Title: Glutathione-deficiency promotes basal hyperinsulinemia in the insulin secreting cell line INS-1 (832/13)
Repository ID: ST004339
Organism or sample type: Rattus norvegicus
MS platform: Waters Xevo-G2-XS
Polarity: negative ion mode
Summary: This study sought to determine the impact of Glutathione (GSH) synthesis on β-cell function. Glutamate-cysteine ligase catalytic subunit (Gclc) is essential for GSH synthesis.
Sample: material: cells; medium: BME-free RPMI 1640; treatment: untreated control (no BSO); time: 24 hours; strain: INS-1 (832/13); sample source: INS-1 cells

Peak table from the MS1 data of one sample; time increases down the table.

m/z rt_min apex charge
1102.005 5.22 6.1e3 -
1099.038 5.22 5.4e3 -
867.035 5.23 4.0e4 -
800.051 5.23 2.3e4 -
1190.021 5.23 5.7e3 -
1114.038 5.23 5.1e3 -
636.043 5.23 3.6e4 1
964.058 5.23 2.2e4 1
862.015 5.23 6.2e3 -
719.045 5.23 6.1e3 -
882.054 5.24 2.0e4 -
1000.997 5.24 8.2e3 -
1152.020 5.24 6.0e3 -
1108.014 5.24 5.5e3 -
224.021 5.25 6.7e4 1
1183.006 5.25 2.0e4 1
1101.005 5.25 2.0e4 -
1122.981 5.25 1.1e4 1
690.995 5.25 8.6e3 -
1136.005 5.26 2.6e4 1
1019.002 5.26 1.7e4 1
388.388 5.26 1.5e4 -
936.997 5.26 1.5e4 -
223.170 5.26 5.0e4 -
854.990 5.26 1.3e4 -
1040.982 5.26 9.2e3 1
1004.987 5.26 5.7e3 -
958.976 5.26 5.5e3 -
971.999 5.27 2.8e4 -
59.014 5.27 1.8e4 -
1054.997 5.27 1.1e4 -
223.289 5.27 9.2e3 -
1119.994 5.27 5.8e3 -
591.019 5.27 3.3e4 1
690.985 5.27 8.4e3 -
1078.987 5.27 8.0e3 1
1160.992 5.27 6.6e3 -
862.000 5.27 6.5e3 -
955.992 5.27 6.5e3 -
1121.990 5.27 6.1e3 -
